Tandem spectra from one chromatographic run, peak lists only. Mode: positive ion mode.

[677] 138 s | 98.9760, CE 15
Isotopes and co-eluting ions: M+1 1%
77.463 (78.4) / 84.163 (26.1) / 84.532 (25.0) / 92.715 (100.0)

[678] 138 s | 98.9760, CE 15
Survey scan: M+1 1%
69.116 (89.5) / 72.360 (100.0)

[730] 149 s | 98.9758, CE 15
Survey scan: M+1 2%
52.202 (36.9) / 58.651 (17.3) / 80.299 (100.0)

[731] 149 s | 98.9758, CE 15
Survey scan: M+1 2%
64.324 (50.0) / 80.383 (49.0) / 93.099 (100.0)

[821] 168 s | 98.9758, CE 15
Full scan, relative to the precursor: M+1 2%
52.249 (29.8) / 62.802 (39.3) / 69.245 (29.8) / 78.361 (100.0) / 81.812 (34.0) / 83.646 (28.7) / 87.525 (16.0)

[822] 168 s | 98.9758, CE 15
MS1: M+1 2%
68.811 (100.0)

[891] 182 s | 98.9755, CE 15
76.926 (100.0) / 86.297 (46.9)

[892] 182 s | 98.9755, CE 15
90.434 (100.0)

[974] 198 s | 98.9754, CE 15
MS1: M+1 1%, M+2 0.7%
55.845 (55.1) / 60.995 (91.7) / 74.812 (69.4) / 75.109 (36.3) / 81.680 (100.0) / 85.380 (59.2) / 92.289 (71.4)

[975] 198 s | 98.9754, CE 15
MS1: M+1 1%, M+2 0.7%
91.777 (100.0) / 92.454 (43.8)

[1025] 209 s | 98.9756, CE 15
53.023 (78.0) / 64.247 (70.3) / 65.399 (40.6) / 69.733 (100.0) / 79.122 (40.6)

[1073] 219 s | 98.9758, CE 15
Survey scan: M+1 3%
60.566 (56.2) / 61.764 (82.8) / 77.819 (100.0)

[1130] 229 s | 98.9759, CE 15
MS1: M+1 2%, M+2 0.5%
63.941 (100.0) / 65.882 (57.1)

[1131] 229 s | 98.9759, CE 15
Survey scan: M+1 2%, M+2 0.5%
67.098 (100.0)

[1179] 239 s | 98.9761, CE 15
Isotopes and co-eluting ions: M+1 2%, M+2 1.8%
68.041 (100.0) / 91.354 (72.9)

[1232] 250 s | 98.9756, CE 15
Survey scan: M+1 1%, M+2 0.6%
50.768 (31.5) / 51.522 (100.0) / 58.842 (28.9) / 72.470 (69.2) / 73.724 (53.9) / 76.682 (55.8)

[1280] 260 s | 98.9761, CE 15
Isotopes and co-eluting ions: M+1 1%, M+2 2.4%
63.111 (100.0)

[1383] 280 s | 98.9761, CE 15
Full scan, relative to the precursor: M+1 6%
58.656 (32.6) / 58.710 (45.7) / 58.749 (32.6) / 59.959 (100.0) / 79.783 (41.3) / 85.673 (95.7)

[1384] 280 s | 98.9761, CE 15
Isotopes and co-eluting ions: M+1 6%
63.448 (57.0) / 72.071 (51.0) / 72.234 (100.0) / 96.809 (66.7)

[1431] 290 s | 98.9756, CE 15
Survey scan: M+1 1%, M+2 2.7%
52.716 (100.0) / 65.638 (85.7) / 70.075 (73.3) / 70.678 (63.1) / 85.757 (34.7) / 97.143 (44.9)

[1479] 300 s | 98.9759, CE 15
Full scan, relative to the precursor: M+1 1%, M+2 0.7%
59.294 (92.1) / 73.411 (100.0) / 85.328 (35.3)

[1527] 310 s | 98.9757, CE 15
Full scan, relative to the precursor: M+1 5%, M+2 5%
55.883 (29.3) / 61.339 (100.0) / 66.568 (75.9) / 69.951 (29.3) / 87.012 (32.8) / 91.262 (65.6) / 93.611 (74.2)

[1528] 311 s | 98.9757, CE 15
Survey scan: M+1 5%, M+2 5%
53.859 (3.6) / 63.790 (100.0) / 86.006 (50.0)

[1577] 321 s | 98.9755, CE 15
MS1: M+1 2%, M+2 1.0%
55.181 (100.0) / 56.736 (54.5) / 94.863 (97.0)

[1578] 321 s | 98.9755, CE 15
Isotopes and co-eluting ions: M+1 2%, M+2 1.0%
75.585 (100.0)

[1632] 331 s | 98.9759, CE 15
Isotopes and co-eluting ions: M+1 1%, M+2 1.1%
51.093 (74.7) / 60.361 (57.1) / 75.185 (36.9) / 80.767 (57.1) / 83.292 (50.0) / 83.629 (100.0) / 85.340 (30.4) / 86.802 (44.5)

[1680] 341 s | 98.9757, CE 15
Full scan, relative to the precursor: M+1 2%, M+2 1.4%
74.081 (100.0) / 79.999 (55.9) / 87.938 (67.6) / 90.996 (47.1) / 92.117 (76.3)

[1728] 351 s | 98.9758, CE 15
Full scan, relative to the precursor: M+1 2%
70.741 (100.0) / 81.059 (93.1) / 82.997 (51.7) / 92.035 (82.0)

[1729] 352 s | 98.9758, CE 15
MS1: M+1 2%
83.431 (100.0)

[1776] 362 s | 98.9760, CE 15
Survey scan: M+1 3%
56.526 (52.4) / 59.223 (100.0) / 67.147 (31.1) / 72.400 (33.3) / 79.207 (35.5)

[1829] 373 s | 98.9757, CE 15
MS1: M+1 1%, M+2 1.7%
56.282 (35.1) / 63.667 (56.8) / 76.170 (100.0) / 78.491 (55.4) / 79.191 (50.0) / 81.803 (25.7) / 92.015 (23.0) / 92.026 (40.5) / 92.339 (33.8)

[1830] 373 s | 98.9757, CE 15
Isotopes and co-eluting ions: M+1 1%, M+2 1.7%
62.543 (100.0) / 64.090 (59.1)

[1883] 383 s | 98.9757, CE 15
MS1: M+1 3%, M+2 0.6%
57.763 (56.6) / 67.232 (92.6) / 69.342 (64.2) / 71.491 (64.3) / 74.393 (100.0) / 76.388 (92.6) / 78.290 (64.3) / 85.683 (56.6) / 87.957 (46.3)

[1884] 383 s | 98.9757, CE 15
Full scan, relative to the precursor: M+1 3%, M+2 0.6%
81.541 (100.0)

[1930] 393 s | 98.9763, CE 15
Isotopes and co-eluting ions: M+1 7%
53.206 (97.7) / 63.474 (32.6) / 64.302 (48.8) / 73.093 (100.0) / 76.658 (48.8) / 76.939 (38.7) / 86.858 (76.0) / 92.964 (62.8)

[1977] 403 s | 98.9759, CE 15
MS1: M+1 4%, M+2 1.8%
54.171 (28.6) / 55.070 (30.6) / 56.511 (85.7) / 57.042 (79.5) / 57.494 (100.0) / 62.674 (38.7) / 76.654 (38.5) / 84.762 (63.2) / 88.177 (44.9) / 93.685 (75.5)

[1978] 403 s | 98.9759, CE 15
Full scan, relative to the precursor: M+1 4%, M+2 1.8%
87.746 (61.5) / 87.863 (100.0)

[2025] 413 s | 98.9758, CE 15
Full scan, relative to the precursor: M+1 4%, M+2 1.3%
55.370 (31.9) / 63.611 (100.0) / 66.846 (31.9) / 92.830 (42.6)

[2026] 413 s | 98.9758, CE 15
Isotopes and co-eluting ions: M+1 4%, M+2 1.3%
64.541 (100.0) / 72.431 (76.3) / 75.708 (44.2)

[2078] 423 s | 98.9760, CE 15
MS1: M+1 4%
56.448 (18.3) / 57.754 (27.7) / 58.458 (49.0) / 61.670 (65.4) / 70.341 (100.0) / 75.485 (18.3) / 76.690 (73.0) / 85.985 (32.7) / 91.255 (42.3)

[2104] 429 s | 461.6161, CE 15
109.100 (69.1) / 136.066 (100.0) / 189.172 (28.7) / 192.927 (26.8) / 249.199 (43.7) / 261.121 (47.4) / 261.129 (91.9) / 326.258 (30.1) / 381.980 (25.4) / 424.307 (42.3)

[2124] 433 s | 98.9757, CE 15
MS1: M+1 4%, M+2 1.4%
51.034 (53.2) / 51.062 (60.7) / 58.962 (43.8) / 62.925 (100.0) / 66.038 (43.8) / 71.050 (78.3) / 71.902 (72.0) / 75.981 (65.7) / 94.868 (52.3)

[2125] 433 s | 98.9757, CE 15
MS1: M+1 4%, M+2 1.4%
85.775 (100.0)

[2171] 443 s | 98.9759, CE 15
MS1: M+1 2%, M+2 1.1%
50.895 (100.0) / 58.890 (81.2)

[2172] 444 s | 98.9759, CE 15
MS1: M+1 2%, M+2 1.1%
62.683 (37.1) / 62.703 (21.6) / 71.445 (30.4) / 88.291 (100.0)

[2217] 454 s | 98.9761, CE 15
62.950 (35.4) / 62.995 (15.1) / 63.072 (19.2) / 68.922 (51.5) / 92.872 (16.2) / 96.066 (16.8) / 97.124 (100.0)

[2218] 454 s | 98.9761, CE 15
67.037 (100.0)

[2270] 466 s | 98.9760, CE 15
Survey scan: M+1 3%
51.010 (67.0) / 56.401 (26.1) / 61.529 (60.1) / 63.440 (36.2) / 68.896 (100.0) / 74.338 (18.2) / 75.612 (40.9) / 80.388 (31.8) / 81.802 (29.5) / 83.569 (73.9)

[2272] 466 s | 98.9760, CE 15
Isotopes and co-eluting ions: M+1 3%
67.962 (100.0) / 76.203 (47.5)

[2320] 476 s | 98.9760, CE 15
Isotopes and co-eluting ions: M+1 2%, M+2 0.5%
52.893 (38.0) / 64.987 (36.6) / 75.987 (39.1) / 77.919 (83.1) / 79.102 (100.0) / 83.887 (35.2)

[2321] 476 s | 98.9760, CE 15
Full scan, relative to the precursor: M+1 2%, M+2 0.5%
55.287 (50.3) / 66.606 (93.4) / 68.548 (100.0)

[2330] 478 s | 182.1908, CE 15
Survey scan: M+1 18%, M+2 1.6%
51.051 (73.6) / 54.058 (53.8) / 63.919 (100.0) / 70.894 (29.2) / 74.902 (26.4) / 115.995 (20.8) / 117.848 (18.9) / 147.026 (34.4) / 161.203 (18.4) / 182.193 (70.8)

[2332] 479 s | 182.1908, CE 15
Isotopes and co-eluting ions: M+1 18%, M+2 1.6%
98.059 (26.2) / 182.188 (100.0)

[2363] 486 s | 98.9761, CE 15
52.034 (93.8) / 52.951 (42.0) / 54.988 (50.6) / 63.031 (31.4) / 66.880 (47.5) / 69.934 (25.3) / 70.030 (100.0) / 80.040 (46.3) / 82.113 (37.0) / 87.088 (51.2)

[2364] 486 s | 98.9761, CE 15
54.090 (69.8) / 61.342 (39.7) / 65.917 (30.2) / 81.625 (100.0) / 85.289 (41.3)

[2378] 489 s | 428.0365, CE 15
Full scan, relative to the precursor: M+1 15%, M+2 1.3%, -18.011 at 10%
65.924 (76.0) / 117.869 (95.1) / 132.103 (83.8) / 136.059 (63.0) / 136.064 (69.6) / 166.885 (61.3) / 247.054 (64.7) / 332.901 (73.5) / 406.884 (76.5) / 419.826 (100.0)

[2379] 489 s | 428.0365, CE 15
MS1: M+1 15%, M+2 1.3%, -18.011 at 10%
115.011 (25.1) / 121.104 (35.4) / 136.061 (100.0) / 203.191 (44.7) / 257.302 (39.8) / 305.032 (55.1) / 308.375 (27.3) / 317.997 (46.3) / 354.164 (49.1) / 414.288 (76.9)

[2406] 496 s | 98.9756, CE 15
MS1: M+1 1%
94.599 (100.0)

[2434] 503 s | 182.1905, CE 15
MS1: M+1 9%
51.989 (32.2) / 59.935 (82.4) / 98.978 (54.9) / 145.145 (51.0) / 173.024 (33.3) / 176.786 (100.0) / 182.189 (66.7)

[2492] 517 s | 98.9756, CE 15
50.960 (54.9) / 52.895 (95.5) / 58.053 (73.9) / 64.043 (52.2) / 71.017 (61.3) / 76.081 (56.7) / 84.037 (64.8) / 91.858 (52.2) / 94.042 (100.0) / 96.065 (47.8)

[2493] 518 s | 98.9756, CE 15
53.944 (100.0) / 57.891 (68.6) / 80.992 (9.6) / 81.104 (9.6)

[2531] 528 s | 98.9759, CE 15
50.899 (47.0) / 57.950 (73.5) / 67.100 (36.7) / 74.939 (89.3) / 76.956 (36.3) / 76.994 (47.4) / 81.883 (60.0) / 82.031 (100.0) / 88.096 (40.5) / 95.058 (83.3)

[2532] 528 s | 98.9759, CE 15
62.920 (100.0) / 87.092 (50.1) / 90.958 (50.1) / 93.981 (44.8)

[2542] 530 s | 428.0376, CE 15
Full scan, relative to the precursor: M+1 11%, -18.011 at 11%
89.950 (74.2) / 121.965 (51.0) / 136.062 (61.7) / 139.101 (90.4) / 215.130 (100.0) / 287.292 (59.7) / 301.060 (68.7) / 317.348 (84.6) / 348.331 (49.0) / 368.815 (48.1)

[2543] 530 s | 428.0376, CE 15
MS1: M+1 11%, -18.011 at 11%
111.019 (23.2) / 136.063 (100.0) / 210.186 (48.9) / 256.724 (11.7) / 267.957 (11.1) / 296.000 (15.5) / 336.378 (30.1) / 347.062 (17.9) / 349.123 (25.2) / 395.874 (17.3)

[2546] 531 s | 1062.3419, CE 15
193.092 (95.2) / 537.334 (100.0) / 555.344 (58.4) / 752.661 (56.8) / 858.634 (85.1) / 957.449 (51.8) / 974.289 (60.9) / 997.936 (83.3) / 1011.029 (52.6) / 1062.342 (99.3)

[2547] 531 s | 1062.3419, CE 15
242.796 (31.2) / 355.850 (36.6) / 428.034 (37.8) / 471.030 (42.8) / 537.331 (62.5) / 538.340 (31.8) / 555.347 (69.2) / 968.401 (44.5) / 1060.824 (31.0) / 1062.340 (100.0)

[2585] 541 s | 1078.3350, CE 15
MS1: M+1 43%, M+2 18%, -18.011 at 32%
181.148 (49.9) / 571.342 (46.6) / 848.795 (73.1) / 921.582 (67.4) / 950.979 (39.5) / 966.701 (63.4) / 993.829 (41.6) / 1044.823 (46.2) / 1062.556 (57.2) / 1078.341 (100.0)

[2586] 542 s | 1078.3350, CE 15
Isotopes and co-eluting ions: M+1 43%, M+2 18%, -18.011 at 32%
136.062 (32.2) / 428.036 (30.4) / 435.269 (23.8) / 537.335 (41.2) / 553.329 (60.2) / 558.113 (21.8) / 571.343 (44.6) / 1068.270 (26.7) / 1078.331 (100.0) / 1078.348 (26.4)

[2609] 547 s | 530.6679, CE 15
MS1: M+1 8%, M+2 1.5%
50.028 (36.1) / 83.032 (38.6) / 84.910 (44.7) / 95.951 (57.0) / 136.062 (68.3) / 181.943 (43.2) / 261.128 (34.5) / 283.048 (100.0) / 293.212 (53.7) / 413.110 (39.3)

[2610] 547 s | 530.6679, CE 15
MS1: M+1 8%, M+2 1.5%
136.062 (100.0) / 261.127 (61.9) / 293.209 (45.6) / 308.151 (18.0) / 363.113 (20.5) / 369.342 (23.4) / 435.086 (94.6) / 451.200 (42.6) / 482.192 (21.1) / 503.469 (20.9)

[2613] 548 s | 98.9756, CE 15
60.085 (57.2) / 60.940 (55.4) / 63.925 (84.7) / 66.963 (50.7) / 68.054 (45.6) / 76.005 (100.0) / 79.873 (48.4) / 80.888 (44.7) / 84.923 (99.5) / 86.864 (63.2)

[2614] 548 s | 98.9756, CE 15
52.955 (22.0) / 54.940 (100.0) / 59.671 (46.8) / 64.631 (25.7) / 68.825 (28.4) / 78.415 (57.8) / 79.156 (61.5) / 87.240 (25.7) / 88.133 (31.2) / 90.586 (22.0)

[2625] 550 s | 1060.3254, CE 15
553.322 (59.0) / 553.332 (100.0) / 554.332 (49.8) / 857.361 (33.9) / 921.284 (42.6) / 968.353 (52.7) / 978.780 (36.5) / 997.829 (38.8) / 1013.724 (37.4) / 1060.321 (49.3)

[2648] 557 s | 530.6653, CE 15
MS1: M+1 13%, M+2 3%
105.032 (61.3) / 136.064 (87.4) / 230.194 (55.5) / 261.127 (66.8) / 278.777 (100.0) / 293.212 (68.4) / 351.216 (57.8) / 351.247 (61.3) / 398.311 (58.7) / 411.871 (57.1)

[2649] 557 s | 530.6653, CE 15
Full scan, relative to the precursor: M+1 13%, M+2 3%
136.062 (100.0) / 142.086 (22.9) / 261.126 (50.6) / 293.213 (72.1) / 294.214 (14.7) / 301.220 (12.8) / 347.370 (37.9) / 410.032 (17.0) / 428.036 (13.2) / 508.003 (21.6)

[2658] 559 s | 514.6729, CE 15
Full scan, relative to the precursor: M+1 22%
56.052 (57.9) / 68.008 (68.4) / 93.956 (68.1) / 97.984 (83.9) / 104.872 (100.0) / 136.063 (79.2) / 261.129 (81.7) / 329.167 (55.7) / 355.020 (76.5) / 507.297 (70.0)

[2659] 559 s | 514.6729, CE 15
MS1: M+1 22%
136.063 (95.1) / 231.110 (28.1) / 261.127 (100.0) / 269.753 (39.5) / 416.215 (48.8) / 419.196 (31.7) / 419.276 (42.8) / 473.658 (52.3) / 502.269 (38.4) / 509.445 (34.2)

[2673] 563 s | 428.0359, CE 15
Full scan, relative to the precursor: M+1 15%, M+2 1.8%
60.014 (52.1) / 65.018 (100.0) / 136.061 (75.8) / 198.827 (68.0) / 213.837 (49.1) / 223.917 (64.6) / 273.064 (54.6) / 298.005 (51.5) / 307.071 (50.6) / 344.242 (68.9)

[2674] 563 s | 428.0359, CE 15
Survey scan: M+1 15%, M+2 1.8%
89.940 (53.8) / 136.060 (100.0) / 136.064 (54.4) / 251.890 (92.9) / 256.258 (50.7) / 288.172 (51.3) / 290.018 (40.3) / 367.086 (33.6) / 380.284 (45.8) / 397.722 (31.2)

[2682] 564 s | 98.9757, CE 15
53.024 (56.1) / 74.099 (39.0) / 87.121 (100.0) / 87.949 (75.6) / 89.965 (38.4)

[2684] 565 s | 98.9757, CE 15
57.978 (85.7) / 60.039 (20.8) / 69.394 (100.0) / 72.161 (28.6)

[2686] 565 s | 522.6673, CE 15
94.868 (34.2) / 104.886 (43.1) / 109.132 (36.0) / 126.061 (48.7) / 136.062 (77.3) / 141.181 (50.3) / 162.206 (40.1) / 261.128 (100.0) / 294.075 (35.0) / 389.017 (52.8)

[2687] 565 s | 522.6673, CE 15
136.062 (70.4) / 222.173 (15.7) / 261.127 (100.0) / 312.048 (23.3) / 312.990 (20.6) / 330.998 (17.5) / 348.007 (17.5) / 428.038 (19.0) / 455.792 (24.3) / 496.819 (20.4)

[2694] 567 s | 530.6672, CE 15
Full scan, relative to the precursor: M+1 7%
53.940 (42.0) / 59.925 (81.5) / 67.968 (44.3) / 132.066 (86.0) / 136.062 (100.0) / 187.197 (43.7) / 293.213 (60.3) / 372.117 (52.7) / 402.812 (51.3) / 428.036 (44.3)

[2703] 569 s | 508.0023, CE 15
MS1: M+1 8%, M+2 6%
53.904 (58.8) / 62.027 (54.8) / 64.937 (48.5) / 73.887 (100.0) / 110.035 (60.0) / 136.063 (90.6) / 235.981 (83.6) / 377.347 (74.2) / 399.279 (51.5) / 408.731 (58.5)

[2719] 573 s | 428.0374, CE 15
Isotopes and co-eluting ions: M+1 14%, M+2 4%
54.898 (28.3) / 58.953 (36.5) / 69.949 (34.3) / 95.933 (41.4) / 136.062 (100.0) / 327.926 (36.9) / 380.977 (28.5) / 381.828 (44.9) / 411.432 (30.7) / 418.163 (36.1)

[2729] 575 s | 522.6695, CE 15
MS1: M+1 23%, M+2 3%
71.015 (21.4) / 79.043 (16.8) / 126.107 (34.0) / 136.062 (100.0) / 147.830 (19.0) / 261.126 (71.2) / 266.912 (18.3) / 290.027 (20.6) / 414.752 (21.1) / 478.934 (22.9)

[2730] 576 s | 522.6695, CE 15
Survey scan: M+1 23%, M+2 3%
136.063 (100.0) / 255.250 (27.5) / 261.126 (97.8) / 376.839 (24.7) / 399.165 (27.1) / 428.036 (32.5) / 444.348 (22.0) / 486.953 (45.6) / 489.050 (25.5) / 499.607 (25.8)

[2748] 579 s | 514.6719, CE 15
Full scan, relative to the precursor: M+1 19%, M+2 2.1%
78.979 (32.3) / 79.986 (33.7) / 106.069 (34.2) / 109.981 (38.0) / 116.917 (34.7) / 133.071 (34.4) / 136.063 (100.0) / 244.826 (36.3) / 261.126 (49.5) / 310.808 (39.2)

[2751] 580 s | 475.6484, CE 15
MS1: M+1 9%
135.142 (95.3) / 136.060 (81.4) / 170.170 (71.4) / 175.051 (57.6) / 233.838 (72.2) / 261.128 (100.0) / 262.844 (58.0) / 305.010 (74.1) / 334.967 (65.3) / 465.424 (83.0)

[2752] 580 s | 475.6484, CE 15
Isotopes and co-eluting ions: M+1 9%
136.062 (100.0) / 261.123 (46.2) / 261.130 (64.0) / 295.843 (29.2) / 301.296 (21.5) / 303.177 (24.9) / 313.964 (29.2) / 383.892 (24.1) / 400.144 (41.1) / 460.775 (31.7)

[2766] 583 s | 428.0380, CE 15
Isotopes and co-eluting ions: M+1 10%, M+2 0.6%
66.976 (73.0) / 89.954 (65.1) / 109.017 (60.7) / 118.984 (53.2) / 133.923 (100.0) / 134.040 (60.3) / 136.062 (92.5) / 172.880 (52.0) / 182.006 (60.7) / 235.962 (57.5)

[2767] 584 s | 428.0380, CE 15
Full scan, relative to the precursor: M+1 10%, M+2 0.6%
136.063 (100.0) / 139.074 (30.6) / 195.965 (29.6) / 235.046 (50.8) / 276.294 (37.5) / 335.060 (62.6) / 335.385 (33.5) / 358.364 (54.2) / 363.109 (44.8) / 406.408 (67.0)

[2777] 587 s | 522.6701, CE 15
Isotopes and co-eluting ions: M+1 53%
82.079 (48.5) / 136.062 (80.5) / 145.123 (75.2) / 153.023 (50.8) / 154.908 (54.4) / 261.125 (100.0) / 274.242 (45.8) / 296.853 (46.5) / 405.967 (45.2) / 428.026 (47.2)

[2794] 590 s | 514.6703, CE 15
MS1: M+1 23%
136.062 (68.2) / 141.161 (51.8) / 209.970 (100.0) / 216.191 (53.5) / 233.101 (83.9) / 261.129 (70.3) / 379.768 (82.2) / 472.982 (72.2) / 479.682 (81.3) / 506.421 (50.9)

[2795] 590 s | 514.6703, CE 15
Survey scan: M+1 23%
136.062 (100.0) / 241.954 (20.2) / 250.829 (46.9) / 261.128 (69.1) / 261.174 (26.4) / 326.235 (26.8) / 332.221 (26.4) / 340.697 (29.9) / 419.275 (21.0) / 435.431 (22.9)

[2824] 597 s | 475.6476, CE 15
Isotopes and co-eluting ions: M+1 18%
65.919 (83.1) / 136.061 (100.0) / 144.980 (58.9) / 169.957 (60.6) / 174.882 (59.8) / 261.123 (52.2) / 389.459 (44.9) / 399.205 (56.8) / 400.700 (49.1) / 429.456 (50.8)

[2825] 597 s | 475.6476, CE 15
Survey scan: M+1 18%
91.947 (36.6) / 136.060 (43.0) / 136.063 (100.0) / 148.985 (45.1) / 159.058 (37.5) / 190.852 (79.3) / 261.124 (40.6) / 261.132 (76.8) / 410.031 (36.1) / 428.033 (39.0)

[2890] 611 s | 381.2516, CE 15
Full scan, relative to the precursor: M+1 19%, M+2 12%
126.857 (91.4) / 127.949 (87.4) / 149.163 (89.0) / 229.004 (69.3) / 258.141 (85.1) / 293.864 (64.6) / 300.722 (62.2) / 316.988 (100.0) / 318.263 (80.3) / 366.036 (90.5)

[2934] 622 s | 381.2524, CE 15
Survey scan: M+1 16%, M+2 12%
57.020 (44.0) / 136.062 (85.7) / 173.990 (46.4) / 231.105 (69.0) / 261.127 (69.0) / 266.145 (48.8) / 304.193 (54.8) / 323.247 (81.0) / 324.243 (100.0) / 381.258 (72.0)

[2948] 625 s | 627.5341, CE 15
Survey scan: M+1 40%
171.117 (17.8) / 219.178 (28.5) / 235.077 (18.7) / 286.841 (27.0) / 314.754 (17.8) / 341.303 (35.1) / 560.191 (16.4) / 571.068 (19.8) / 595.251 (42.3) / 627.535 (100.0)

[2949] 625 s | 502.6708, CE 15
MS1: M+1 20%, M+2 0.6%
99.028 (21.8) / 110.109 (13.4) / 113.060 (12.8) / 119.036 (23.6) / 136.061 (51.9) / 261.127 (100.0) / 428.035 (30.2) / 431.409 (12.8) / 433.269 (11.6) / 452.246 (30.4)

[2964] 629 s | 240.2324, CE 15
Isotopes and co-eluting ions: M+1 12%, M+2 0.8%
97.085 (71.4) / 140.998 (27.0) / 156.920 (25.5) / 162.130 (62.9) / 187.062 (42.5) / 189.036 (40.8) / 212.107 (68.0) / 214.026 (56.1) / 240.231 (100.0)

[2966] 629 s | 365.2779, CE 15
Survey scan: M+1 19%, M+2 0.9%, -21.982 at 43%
52.020 (53.7) / 57.957 (50.2) / 62.022 (31.3) / 186.169 (100.0) / 240.234 (42.8) / 282.963 (26.2) / 307.271 (24.7) / 328.112 (23.9) / 338.904 (33.6) / 365.276 (30.0)

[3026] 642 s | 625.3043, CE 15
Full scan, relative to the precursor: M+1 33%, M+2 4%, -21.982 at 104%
109.100 (9.4) / 341.303 (13.2) / 341.312 (10.1) / 363.075 (8.0) / 433.285 (46.5) / 434.285 (14.2) / 435.288 (10.2) / 517.324 (7.4) / 545.344 (12.3) / 625.304 (100.0)

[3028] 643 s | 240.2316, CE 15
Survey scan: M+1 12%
141.066 (11.6) / 146.071 (10.6) / 157.088 (10.6) / 170.093 (22.8) / 171.095 (13.8) / 183.171 (10.6) / 198.097 (10.1) / 210.139 (35.4) / 226.120 (33.3) / 240.233 (100.0)

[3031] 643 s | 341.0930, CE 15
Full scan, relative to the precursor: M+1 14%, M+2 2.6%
162.041 (4.7) / 183.177 (6.8) / 210.059 (4.9) / 226.217 (6.2) / 240.233 (100.0) / 240.734 (10.4) / 241.235 (4.6) / 241.242 (10.5) / 243.119 (8.5) / 311.314 (6.3)

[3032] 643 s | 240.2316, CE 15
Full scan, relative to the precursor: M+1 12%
83.041 (55.2) / 93.069 (34.5) / 112.063 (34.5) / 158.099 (30.9) / 240.234 (100.0)

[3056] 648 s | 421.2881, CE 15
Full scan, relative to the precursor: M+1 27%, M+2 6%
93.069 (13.1) / 105.069 (22.8) / 136.063 (18.3) / 178.160 (17.3) / 262.254 (14.1) / 302.242 (13.1) / 317.254 (13.1) / 361.281 (24.5) / 383.164 (18.3) / 421.289 (100.0)

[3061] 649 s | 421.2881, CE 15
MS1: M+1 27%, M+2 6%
136.062 (80.7) / 243.154 (38.5) / 245.187 (36.7) / 274.255 (55.0) / 302.244 (57.8) / 303.968 (33.9) / 323.247 (33.5) / 343.276 (38.5) / 361.287 (45.9) / 421.289 (100.0)

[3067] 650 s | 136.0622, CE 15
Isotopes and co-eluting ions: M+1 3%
53.785 (51.6) / 79.578 (71.8) / 97.323 (48.5) / 106.944 (100.0) / 117.916 (88.0) / 132.818 (51.6)

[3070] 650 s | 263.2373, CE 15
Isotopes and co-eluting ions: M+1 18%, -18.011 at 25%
67.055 (100.0) / 109.104 (55.8) / 148.065 (55.8) / 161.072 (69.8) / 163.109 (51.2) / 192.047 (51.2) / 206.072 (62.8) / 219.871 (76.8) / 246.185 (62.8) / 249.088 (86.0)

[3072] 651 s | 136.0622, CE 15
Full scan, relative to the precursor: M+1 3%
94.042 (100.0)

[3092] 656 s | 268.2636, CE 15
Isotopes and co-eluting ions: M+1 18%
72.051 (6.8) / 109.103 (11.3) / 113.132 (6.2) / 144.069 (5.1) / 156.080 (9.5) / 168.072 (13.6) / 221.101 (3.1) / 268.265 (100.0)

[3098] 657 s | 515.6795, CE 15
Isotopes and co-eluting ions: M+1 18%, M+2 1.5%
72.044 (4.8) / 132.048 (7.1) / 136.062 (63.6) / 142.087 (8.9) / 159.059 (5.1) / 243.116 (9.5) / 261.127 (100.0) / 262.129 (13.9) / 263.237 (5.1) / 428.038 (22.9)

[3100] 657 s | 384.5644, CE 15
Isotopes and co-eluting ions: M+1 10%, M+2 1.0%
92.024 (10.8) / 109.105 (8.9) / 136.060 (75.0) / 136.064 (100.0) / 156.081 (9.5) / 159.118 (13.3) / 264.065 (10.0) / 296.805 (22.5) / 310.246 (13.5) / 316.778 (10.3)

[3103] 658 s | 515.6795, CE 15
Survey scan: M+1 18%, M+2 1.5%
72.045 (5.7) / 132.048 (5.8) / 136.062 (70.8) / 142.087 (4.7) / 159.059 (9.0) / 243.115 (8.1) / 261.128 (100.0) / 262.130 (10.0) / 410.026 (6.9) / 428.038 (16.7)

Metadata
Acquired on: Waters SYNAPT G2-S
